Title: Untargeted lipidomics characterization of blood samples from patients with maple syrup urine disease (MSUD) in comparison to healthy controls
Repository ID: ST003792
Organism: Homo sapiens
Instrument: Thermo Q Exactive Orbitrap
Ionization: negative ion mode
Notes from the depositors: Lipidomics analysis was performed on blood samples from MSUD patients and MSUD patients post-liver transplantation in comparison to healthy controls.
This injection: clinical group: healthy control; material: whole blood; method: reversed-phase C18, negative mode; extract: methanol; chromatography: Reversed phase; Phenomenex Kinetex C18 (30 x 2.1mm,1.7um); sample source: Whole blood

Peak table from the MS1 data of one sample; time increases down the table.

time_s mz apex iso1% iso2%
167 898.5818 2.2e5 49 -
167 714.4739 2.0e5 - -
167 508.2815 1.6e5 - -
167 479.3746 8.4e4 - -
167 423.3845 7.7e4 - -
167 820.9665 6.5e4 - -
167 481.2466 5.6e4 - -
167 310.2753 5.1e4 - -
167 888.5979 4.6e4 - -
167 243.1236 4.0e4 - -
167 212.9787 3.0e4 - -
167 219.0870 2.2e4 - -
168 715.4946 1.9e5 62 -
168 740.4881 1.4e5 57 -
168 604.3986 7.9e4 - -
168 879.5624 6.7e4 - -
168 704.4877 5.4e4 - -
168 173.1173 3.3e4 - -
168 880.5308 3.2e4 - -
168 271.1187 3.1e4 - -
168 155.0702 3.0e4 - -
169 818.5546 2.1e5 46 -
169 713.4773 1.5e5 - -
169 958.6005 1.1e5 45 -
169 168.9883 7.1e4 - -
169 201.0761 6.6e4 - -
169 738.4725 6.3e4 - -
169 273.0979 5.1e4 - -
169 553.3749 4.9e4 - -
169 927.6825 4.7e4 67 -
169 924.5979 4.0e4 61 -
169 241.1444 2.6e4 - -
169 1144.0641 3.0e5 32 -
169 1127.0749 2.5e5 - -
169 635.0735 2.3e5 - -
169 1241.0526 1.5e5 - -
169 880.5712 1.1e5 70 -
169 694.4673 7.5e4 47 -
169 739.4942 6.5e4 - -
169 171.0653 6.5e4 - -
